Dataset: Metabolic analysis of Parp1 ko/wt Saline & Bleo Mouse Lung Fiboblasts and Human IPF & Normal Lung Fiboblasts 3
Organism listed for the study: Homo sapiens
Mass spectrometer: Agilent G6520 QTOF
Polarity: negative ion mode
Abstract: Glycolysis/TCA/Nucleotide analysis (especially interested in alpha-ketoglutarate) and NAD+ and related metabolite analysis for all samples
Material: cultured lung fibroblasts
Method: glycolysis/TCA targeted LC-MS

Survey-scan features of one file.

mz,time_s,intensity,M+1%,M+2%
705.990,1113,2.2e4,14,-
983.005,1113,1.5e4,9,-
966.997,1113,1.2e4,21,-
727.991,1113,8.5e3,18,-
1030.011,1113,7.5e3,-,-
261.064,1113,6.4e3,-,-
855.977,1113,5.7e3,23,31
896.016,1113,4.7e3,-,-
605.995,1113,3.3e3,-,-
827.986,1113,3.1e3,-,-
691.974,1113,2.5e3,-,-
305.023,1113,2.0e3,-,-
581.955,1113,1.9e3,-,-
247.040,1123,2.1e3,-,-
255.092,1126,1.4e3,-,-
232.924,1127,7.4e3,-,-
208.934,1128,7.3e3,-,-
288.909,1128,2.3e3,-,-
518.038,1128,2.1e3,-,-
330.916,1128,1.4e3,-,-
286.911,1130,4.7e3,-,-
210.931,1130,3.7e3,-,-
299.081,1130,1.7e3,-,-
343.072,1131,8.5e3,28,-
595.012,1131,1.7e3,42,-
174.955,1132,1.4e3,-,-
336.896,1133,2.0e3,30,-
312.908,1133,1.6e3,-,-
517.036,1134,6.3e3,-,-
233.923,1134,1.4e3,-,-
157.124,1139,1.4e3,-,-
275.016,1142,4.4e4,7,3
456.965,1142,1.5e3,21,-
551.038,1142,1.4e3,-,-
380.986,1143,1.4e3,-,-
296.998,1144,3.4e3,-,-
379.989,1144,1.7e3,-,-
301.012,1145,1.3e4,10,14
377.993,1145,3.5e3,-,-
378.989,1147,1.2e4,-,-
300.015,1147,4.1e3,-,-
134.037,1147,2.3e3,-,-
380.991,1147,1.6e3,-,-
431.112,1147,1.6e3,29,-
116.025,1148,9.5e3,-,-
417.095,1148,2.7e3,21,-
197.039,1150,7.5e4,-,-
196.035,1150,2.1e3,-,-
784.147,1150,1.9e3,39,-
147.029,1150,1.7e3,-,-
764.048,1152,5.0e3,26,10
199.043,1152,1.5e3,-,-
397.051,1152,1.5e3,-,-
179.028,1152,1.4e3,-,-
620.018,1153,1.4e4,23,7
309.505,1153,3.8e3,23,-
117.018,1153,3.6e3,-,-
742.066,1154,5.3e4,26,7
154.997,1154,2.8e3,-,-
193.025,1154,2.0e3,-,-
293.996,1155,2.8e3,-,-
294.992,1156,1.0e4,16,-
391.031,1156,6.1e3,16,-
129.019,1156,3.3e3,-,-
959.977,1156,2.1e3,-,-
390.034,1156,1.8e3,-,-
191.019,1157,1.1e5,7,-
111.008,1157,2.3e3,-,-
173.007,1158,1.3e4,-,-
372.970,1161,6.5e3,-,-
928.059,1162,3.5e3,33,19
255.232,1164,6.1e3,-,-
384.996,1164,2.3e3,-,-
377.010,1164,2.2e3,-,-
206.967,1165,5.3e3,-,-
96.968,1165,1.7e3,-,-
184.985,1166,7.0e4,4,2
370.977,1166,2.2e4,-,-
394.923,1166,6.3e3,15,9
371.975,1166,2.7e3,-,-
262.963,1166,2.1e3,-,-
284.913,1166,1.4e3,-,-
226.941,1168,9.9e3,-,-
392.958,1168,2.1e3,-,-
472.897,1168,1.4e3,-,-
288.959,1169,4.9e3,-,-
366.935,1169,4.6e3,22,16
365.938,1169,1.3e3,-,-
340.947,1171,3.0e3,-,-
304.921,1171,1.6e3,-,-
691.973,1171,1.3e3,-,-
444.912,1172,2.2e3,-,-
256.236,1173,1.4e3,-,-
208.935,1176,5.2e3,-,-
312.906,1180,2.0e3,-,-
258.920,1182,3.3e3,-,-
78.959,1190,6.0e3,-,-
166.974,1191,1.4e4,10,-
244.952,1191,8.7e3,-,-
334.956,1191,4.8e3,18,-
234.915,1191,2.2e3,-,-
148.963,1192,3.8e3,-,-
400.905,1192,2.7e3,-,-
322.928,1194,7.7e3,18,14
156.937,1195,3.2e3,-,-
174.953,1197,1.9e3,-,-
119.135,1198,1.5e3,-,-
441.039,1200,7.7e3,-,-
426.020,1201,6.7e4,13,3
448.001,1201,3.6e3,20,-
440.037,1201,1.9e3,-,-
503.996,1202,2.7e3,-,-
330.917,1204,1.4e3,-,-
272.882,1209,2.3e3,-,-
288.909,1211,2.5e3,-,-
396.863,1213,1.4e3,-,-
312.905,1214,2.2e3,-,-
330.919,1214,1.8e3,-,-
286.910,1218,4.8e3,-,-
312.908,1221,2.2e3,31,-
234.920,1221,1.5e3,-,-
128.034,1222,1.5e3,-,-
1040.037,1230,6.4e4,32,6
806.987,1230,1.8e4,18,-
959.994,1230,2.2e3,-,-
827.985,1230,2.2e3,-,-
967.999,1230,1.7e3,25,-
785.977,1230,1.3e3,-,-
360.968,1231,1.8e3,-,-
338.987,1233,2.4e4,8,-
1041.040,1242,1.9e4,17,-
261.060,1242,3.4e3,-,-
896.014,1242,3.1e3,20,-
194.905,1243,4.0e3,-,-
405.054,1243,1.5e3,31,-
403.554,1246,4.6e4,29,-
808.117,1247,5.8e4,30,12
830.097,1247,4.2e3,33,-
414.544,1247,2.6e3,27,-
850.078,1247,1.4e3,-,-
442.015,1248,1.1e4,14,5
134.046,1248,2.1e3,-,-
433.539,1248,2.1e3,38,-
832.071,1248,2.0e3,36,25
388.052,1250,3.8e3,-,-
388.547,1251,2.1e3,-,-
776.107,1252,1.2e4,30,13
388.544,1253,1.7e3,-,-
798.089,1253,1.6e3,-,-
387.550,1255,1.2e4,-,-
474.840,1255,1.7e3,-,-
292.892,1255,1.4e3,-,-
896.017,1264,2.9e3,28,-
766.098,1264,2.8e3,-,-
807.991,1264,2.6e3,-,-
983.997,1264,1.6e3,-,-
382.546,1265,3.0e3,32,-
745.084,1265,2.6e3,-,-
805.984,1266,1.0e5,-,-
996.010,1266,7.2e4,-,-
1040.038,1266,6.0e4,27,5
261.059,1266,3.0e3,21,-
959.994,1266,2.8e3,-,-
691.973,1266,1.8e3,-,-
780.027,1266,1.7e3,-,-
1031.013,1266,1.5e3,-,-
857.975,1266,1.5e3,-,-
305.022,1267,1.5e3,-,-
744.081,1268,9.7e3,-,-
371.536,1269,7.6e3,33,-
330.920,1270,2.2e3,-,-
288.910,1273,1.9e3,-,-
234.921,1274,1.6e3,-,-
184.985,1279,2.0e3,-,-
805.984,1285,1.2e5,17,-
996.009,1285,9.7e4,25,4
1040.037,1285,8.4e4,28,6
727.991,1285,8.2e3,16,-
896.015,1285,4.3e3,25,-
261.060,1285,4.3e3,-,-
983.999,1285,2.3e3,-,-
1176.230,1285,2.2e3,35,-
978.974,1285,1.8e3,-,-
581.956,1285,1.7e3,-,-
785.975,1285,1.3e3,-,-
248.971,1286,1.3e3,-,-
959.983,1289,1.5e3,-,-
233.923,1290,1.7e3,-,-
426.020,1301,6.2e3,16,-
505.986,1303,3.0e4,14,4
527.964,1303,3.3e3,22,-
516.020,1303,1.9e3,-,-
474.840,1303,1.6e3,42,-
174.955,1313,2.4e3,-,-
286.911,1318,4.8e3,17,-
234.921,1324,1.6e3,-,-
332.915,1331,1.5e3,-,-
292.890,1333,1.5e3,-,-
174.956,1334,2.2e3,-,-
259.918,1337,1.3e3,-,-
